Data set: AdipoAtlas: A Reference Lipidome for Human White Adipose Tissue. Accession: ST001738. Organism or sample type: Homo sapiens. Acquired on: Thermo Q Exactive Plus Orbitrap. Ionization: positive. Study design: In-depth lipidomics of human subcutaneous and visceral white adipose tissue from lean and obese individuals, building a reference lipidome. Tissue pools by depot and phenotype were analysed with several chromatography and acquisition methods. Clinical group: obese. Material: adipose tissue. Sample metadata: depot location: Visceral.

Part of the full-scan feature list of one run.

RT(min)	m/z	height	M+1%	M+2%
0.50	145.097	6.6e6	-	-
0.50	170.129	6.4e6	-	-
0.50	212.176	6.3e6	-	-
0.50	182.165	6.2e6	-	-
0.50	158.154	6.2e6	-	-
0.50	207.160	5.9e6	-	-
0.59	144.982	1.0e7	-	-
0.62	100.076	6.8e6	-	-
0.64	144.982	9.4e6	-	-
0.64	158.027	6.7e6	-	-
0.72	144.982	9.5e6	-	-
0.81	144.982	9.2e6	-	-
0.90	118.123	1.0e7	-	-
0.96	216.923	1.3e7	-	-
0.97	226.952	8.8e7	3	1
0.97	118.123	6.3e7	-	-
0.97	202.180	3.2e7	12	-
0.97	158.964	1.9e7	3	-
0.97	362.926	1.5e7	6	-
0.97	430.914	1.3e7	7	-
0.97	294.939	8.6e6	5	-
0.97	498.901	6.4e6	10	-
0.99	192.160	1.3e7	10	-
0.99	114.067	9.6e6	5	-
0.99	137.046	6.1e6	6	21
1.00	118.123	7.1e7	7	-
1.00	173.079	2.3e7	7	-
1.00	217.105	1.5e7	10	-
1.00	239.149	1.4e7	11	4
1.00	316.212	1.3e7	18	-
1.00	344.228	1.1e7	14	-
1.00	300.202	1.0e7	14	-
1.00	388.254	9.2e6	16	-
1.00	432.280	7.4e6	18	-
1.00	476.307	6.5e6	21	-
1.00	261.131	6.4e6	11	-
1.01	195.123	1.8e7	-	-
1.01	129.052	6.6e6	-	-
1.03	212.118	1.6e7	15	-
1.07	133.076	2.5e7	-	-
1.07	151.097	1.0e7	-	-
1.08	235.181	1.8e7	15	-
1.08	123.056	1.5e7	7	-
1.09	172.072	1.3e7	6	-
1.10	275.212	1.2e7	16	-
1.14	114.092	9.1e6	6	-
1.14	233.140	1.2e7	13	-
1.18	165.048	8.9e6	10	5
1.20	214.090	9.5e7	-	-
1.23	256.208	6.6e6	16	-
1.24	207.159	3.8e7	-	-
1.24	224.186	1.1e7	-	-
1.29	207.159	4.6e7	0	-
1.29	224.186	1.3e7	10	-
1.34	225.069	6.9e6	11	5
1.39	205.079	9.0e7	12	5
1.41	214.180	7.5e6	14	-
1.53	144.982	7.1e6	-	-
1.59	144.982	7.5e6	-	-
1.65	228.196	3.9e7	16	-
1.65	250.178	9.8e6	13	-
1.93	158.027	5.9e6	-	-
2.01	144.982	8.9e6	-	-
2.04	286.144	3.0e7	18	1
2.04	294.227	2.1e7	15	-
2.04	171.138	1.8e7	10	1
2.04	277.201	2.0e7	15	-
2.23	158.027	6.0e6	-	-
2.35	250.119	6.3e6	13	-
2.36	144.982	8.4e6	-	-
2.37	119.086	6.2e6	-	-
2.41	144.982	8.1e6	-	-
2.42	415.211	5.9e7	26	4
2.43	460.269	1.2e7	-	-
2.43	119.086	7.6e6	-	-
2.44	432.238	5.2e7	26	3
2.55	312.159	1.0e7	21	2
2.61	144.982	7.6e6	-	-
2.66	158.027	6.2e6	-	-
2.74	358.201	7.8e6	23	3
2.74	144.982	7.8e6	-	-
2.76	144.982	7.7e6	-	-
3.07	144.982	8.2e6	-	-
3.08	158.027	6.8e6	-	-
3.11	158.027	5.9e6	-	-
3.18	144.982	7.8e6	-	-
3.33	144.982	7.6e6	-	-
3.39	158.027	6.8e6	-	-
3.47	294.206	2.7e7	17	1
3.49	221.117	6.8e6	-	-
3.50	144.982	8.1e6	-	-
3.50	100.076	6.0e6	-	-
3.57	452.322	1.3e7	22	-
3.77	267.172	3.5e7	13	1
3.78	211.109	8.9e6	-	-
3.78	144.982	7.9e6	-	-
3.82	158.027	6.7e6	-	-
3.98	286.274	1.7e7	18	1
3.98	308.256	1.1e7	19	2
4.09	149.023	1.2e8	-	-
4.16	149.023	1.8e8	9	1
4.17	144.982	8.6e6	-	-
4.17	302.144	6.3e6	9	-
4.18	100.076	6.0e6	-	-
4.20	279.159	2.2e8	17	1
4.20	205.086	8.0e7	13	1
4.20	301.141	3.9e7	-	-
4.20	324.217	9.6e6	21	-
4.20	317.115	7.5e6	20	7
4.21	149.023	1.7e8	0	-
4.21	158.027	7.6e6	-	-
4.26	100.076	6.7e6	-	-
4.27	149.023	8.9e7	-	-
4.31	158.027	6.9e6	-	-
4.33	144.982	8.6e6	-	-
4.49	310.272	1.0e7	18	1
4.51	288.290	1.9e7	18	2
4.51	100.076	6.1e6	-	-
4.54	144.982	7.0e6	-	-
4.61	158.027	7.3e6	-	-
4.94	300.290	4.8e7	20	2
4.94	282.279	1.2e7	19	-
4.97	322.272	3.0e7	-	-
4.97	158.027	7.9e6	-	-
4.97	144.982	8.6e6	-	-
4.98	100.076	6.1e6	-	-
5.34	144.982	8.7e6	-	-
5.39	158.027	7.4e6	-	-
5.47	158.027	7.3e6	-	-
5.55	158.027	7.4e6	-	-
5.60	144.982	8.5e6	-	-
5.71	144.982	9.2e6	-	-
5.93	144.982	8.9e6	-	-
6.08	403.361	6.7e6	24	3
6.10	158.027	7.6e6	-	-
6.14	100.076	5.9e6	-	-
6.28	104.107	7.5e6	-	-
6.31	104.107	6.6e6	-	-
6.31	496.340	2.7e7	26	4
6.36	104.107	8.4e6	-	-
6.40	158.027	7.5e6	-	-
6.44	144.982	9.5e6	-	-
6.48	158.027	8.3e6	-	-
6.50	104.107	1.2e7	-	-
6.56	158.027	7.9e6	-	-
6.58	529.399	4.2e7	27	4
6.58	104.107	1.3e7	-	-
6.58	100.076	6.4e6	-	-
6.63	522.356	6.6e6	29	5
6.63	144.982	9.2e6	-	-
6.66	158.027	8.3e6	-	-
6.76	144.982	9.0e6	-	-
6.89	158.027	8.3e6	-	-
6.90	100.076	5.9e6	-	-
6.91	144.982	9.4e6	-	-
6.95	420.332	1.7e7	24	3
6.95	144.982	9.9e6	-	-
7.08	158.027	8.7e6	-	-
7.10	100.076	6.4e6	-	-
7.19	144.982	9.7e6	-	-
7.36	158.027	7.7e6	-	-
7.40	158.027	7.8e6	-	-
7.44	100.076	6.3e6	-	-
7.45	144.982	9.4e6	-	-
7.58	144.982	9.3e6	-	-
7.64	158.027	8.4e6	-	-
7.68	144.982	9.8e6	-	-
7.77	144.982	9.6e6	-	-
7.78	158.027	8.5e6	-	-
7.83	100.076	5.9e6	-	-
7.85	158.027	8.6e6	-	-
7.99	256.263	1.0e7	17	1
8.04	158.027	9.3e6	-	-
8.04	216.085	6.3e6	-	-
8.08	144.982	9.4e6	-	-
8.10	144.982	9.8e6	-	-
8.10	100.076	6.4e6	-	-
8.23	158.027	8.5e6	-	-
8.28	282.279	1.5e7	21	2
8.33	100.076	5.9e6	-	-
8.39	144.982	9.9e6	-	-
8.59	524.371	1.3e7	29	5
8.60	158.027	9.6e6	-	-
8.64	353.266	7.0e6	-	-
8.70	158.027	9.0e6	-	-
8.76	158.027	9.7e6	-	-
8.77	100.076	6.3e6	-	-
8.81	158.027	9.5e6	-	-
8.83	379.282	1.8e7	21	-
8.97	144.982	1.0e7	-	-
9.01	158.027	8.7e6	-	-
9.12	518.457	6.1e6	39	7
9.19	158.027	9.4e6	-	-
9.26	214.090	1.5e8	-	-
9.26	158.027	9.7e6	7	5
9.28	144.982	1.0e7	-	-
9.32	404.350	4.0e7	25	2
9.32	382.368	2.0e8	26	3
9.34	144.982	9.8e6	-	-
9.36	228.196	1.1e7	15	1
9.36	100.076	6.2e6	11	-
9.38	158.027	9.3e6	-	-
9.40	165.091	9.7e6	-	-
9.43	429.373	9.1e6	-	-
9.47	144.982	9.9e6	-	-
9.68	144.982	1.0e7	-	-
9.69	158.027	9.8e6	-	-
9.83	409.331	1.0e7	28	4
9.83	401.341	8.8e6	30	4
9.84	144.982	9.9e6	-	-
9.84	100.076	6.3e6	-	-
9.92	144.982	1.0e7	-	-
10.03	158.027	1.1e7	-	-
10.03	144.982	9.6e6	-	-
10.10	565.404	7.3e6	43	9
10.14	444.405	1.1e8	28	4
10.14	466.387	8.9e7	30	4
10.17	158.027	9.7e6	-	-
10.24	100.076	6.9e6	-	-
10.25	284.295	1.1e7	-	-
10.27	310.310	2.3e7	21	2
10.28	149.023	9.8e6	-	-
10.32	391.284	3.7e7	25	-
10.32	149.023	1.1e7	9	1
10.33	158.027	1.1e7	-	-
10.36	144.982	1.1e7	-	-
10.37	413.266	8.2e6	24	-
10.40	158.027	1.0e7	-	-
10.47	144.982	1.0e7	-	-
10.53	100.076	6.3e6	-	-
10.54	371.316	7.0e6	23	-
10.65	158.027	1.2e7	-	-
10.65	144.982	1.0e7	-	-
10.69	336.326	1.5e7	24	3
10.84	381.297	1.1e7	22	3
10.93	158.027	1.1e7	-	-
10.98	100.076	6.2e6	-	-
11.04	144.982	1.0e7	-	-
11.07	214.090	1.7e8	-	-
11.16	144.982	1.0e7	-	-
11.34	144.982	1.0e7	-	-
11.38	216.085	7.6e6	11	-
11.39	144.982	9.2e6	-	-
11.53	158.027	1.2e7	-	-
11.58	144.982	1.1e7	-	-
11.68	158.027	1.2e7	-	-
11.68	144.982	9.9e6	-	-
11.77	565.404	1.2e7	44	10
11.79	144.982	1.0e7	-	-
11.79	283.206	7.9e6	37	-
11.86	100.076	6.1e6	-	-
11.87	428.410	6.4e7	28	4
11.87	450.392	3.8e7	28	4
11.92	144.982	1.0e7	-	-
11.96	158.027	1.2e7	-	-
12.09	144.982	1.1e7	-	-
12.12	198.185	1.3e7	-	-
12.12	100.076	7.0e6	-	-
12.17	158.027	1.2e7	-	-
12.23	158.027	1.2e7	8	-
12.25	338.341	7.3e8	24	2
12.25	360.323	4.6e7	22	2
12.26	675.676	4.7e7	48	12
12.37	158.027	1.2e7	-	-
12.39	423.347	7.1e6	28	4
12.53	158.027	1.2e7	-	-
12.69	144.982	1.0e7	-	-
12.77	158.027	1.2e7	-	-
12.85	648.515	7.8e6	21	-
12.85	669.494	6.3e6	36	-
12.88	647.512	2.0e7	-	-
12.92	158.027	1.2e7	-	-
12.93	806.562	6.0e6	-	-
12.94	828.544	1.0e7	45	13
13.02	158.027	1.2e7	-	-
13.15	214.090	1.8e8	0	5
13.17	144.982	9.9e6	-	-
13.26	158.027	1.2e7	-	-
13.29	158.027	1.2e7	7	5
13.33	666.491	2.6e7	40	9
13.33	644.509	1.1e7	41	10
13.34	429.373	5.1e7	31	5
13.38	469.365	1.9e7	32	5
13.40	100.076	6.4e6	-	-
13.42	144.982	1.0e7	-	-
13.47	144.982	1.0e7	-	-
13.58	144.982	1.0e7	-	-
13.60	100.076	5.9e6	-	-
13.65	158.027	1.3e7	6	-
13.78	158.027	1.2e7	-	-
13.79	100.076	6.0e6	-	-
13.89	100.076	5.9e6	-	-
13.94	158.027	1.3e7	-	-
13.97	144.982	9.2e6	-	-
14.11	366.373	9.5e6	-	-
14.17	100.076	6.0e6	-	-
14.18	214.090	1.9e8	-	-
14.18	158.027	1.3e7	-	-
14.36	340.357	1.3e7	25	-
14.37	144.982	1.0e7	-	-
14.39	464.446	1.5e7	32	5
14.40	482.457	2.4e7	33	-
14.43	504.439	3.3e7	32	-
14.54	144.982	9.7e6	-	-
14.55	158.027	1.3e7	-	-
14.57	100.076	6.4e6	-	-
14.63	675.543	1.6e7	41	9
14.67	100.076	6.4e6	-	-
14.73	144.982	9.1e6	-	-
14.84	723.541	7.6e6	43	10
14.85	701.559	2.5e7	41	9
14.85	144.982	9.1e6	-	-
14.90	158.027	1.3e7	7	-
14.95	144.982	9.4e6	-	-
14.99	506.454	3.1e7	32	6
15.00	484.472	4.9e7	33	5
15.02	158.027	1.3e7	-	-
15.02	216.085	9.0e6	-	-
15.06	158.027	1.3e7	-	-
15.08	144.982	9.0e6	-	-
15.13	429.373	1.1e7	29	-
15.13	158.027	1.3e7	7	-
15.13	216.085	8.8e6	-	-
15.16	385.346	6.5e7	29	4
15.22	144.982	9.1e6	-	-
15.22	100.076	6.6e6	-	-
15.26	158.027	1.3e7	-	-
15.27	100.076	6.2e6	-	-
15.30	730.538	8.2e6	44	10
15.32	144.982	9.0e6	-	-
15.42	158.027	1.2e7	-	-
15.47	158.027	1.3e7	-	-
15.49	689.559	1.2e7	41	9
15.49	806.569	8.2e6	47	-
15.53	100.076	6.6e6	-	-
15.55	144.982	8.6e6	-	-
15.56	158.027	1.2e7	-	-
15.61	158.027	1.3e7	-	-
15.64	780.553	1.2e7	46	-
15.67	214.090	1.9e8	-	-
15.67	158.027	1.3e7	7	-
15.72	214.090	1.5e8	-	-
15.84	144.982	9.2e6	-	-
15.84	445.367	6.2e6	30	5
15.85	430.381	2.7e7	-	-
15.85	559.433	6.3e6	-	-
15.88	158.027	1.4e7	-	-
15.89	554.478	9.6e6	37	7
15.89	144.982	9.2e6	-	-
15.90	429.373	1.3e7	-	-
15.92	431.388	3.9e7	30	5
15.92	165.091	9.1e6	11	-
16.05	510.488	6.9e6	36	6
16.06	570.547	1.8e7	38	7
16.06	756.553	1.6e7	45	-
16.06	744.553	1.2e7	51	11
16.06	759.587	6.7e6	41	10
16.08	158.027	1.4e7	-	-
16.11	158.027	1.3e7	7	-
16.15	184.073	1.7e7	6	-
16.15	369.351	1.3e7	-	-
16.15	536.504	1.2e7	35	7
16.21	184.073	2.0e7	-	-
16.21	703.574	4.5e8	44	10
16.21	725.556	7.5e7	42	10
16.21	806.569	6.0e7	53	11
16.21	1406.141	8.1e6	-	-
16.22	158.027	1.3e7	-	-
16.28	764.558	1.0e7	41	-
16.28	1407.145	7.4e6	43	14
16.32	738.646	3.6e7	-	-
16.35	706.538	4.4e7	40	9
16.35	739.650	1.6e7	23	4
16.35	100.076	6.3e6	-	-
16.39	158.027	1.4e7	-	-
16.43	216.085	9.2e6	-	-
16.43	100.076	6.1e6	-	-
16.45	734.559	1.9e7	-	-
16.45	729.590	1.3e7	-	-
16.45	754.535	8.1e6	45	10
16.47	730.593	5.9e6	27	18
16.47	100.076	5.9e6	-	-
16.49	732.553	1.8e8	45	-
16.56	785.577	7.7e6	17	-
16.59	782.569	3.4e8	48	12
16.59	808.584	7.9e7	53	14
16.60	804.550	1.4e7	61	10
16.65	100.076	6.1e6	-	-
16.66	158.027	1.4e7	-	-
16.68	100.076	6.5e6	-	-
16.72	556.530	1.5e7	36	9
16.76	158.027	1.2e7	-	-
16.78	758.569	6.7e8	47	12
16.79	784.584	1.2e8	49	13
16.82	705.590	2.5e7	44	11
16.84	158.027	1.2e7	-	-
16.87	100.076	6.3e6	-	-
16.88	780.551	2.3e7	45	-
16.91	144.982	6.1e6	-	-
16.94	144.982	6.2e6	-	-
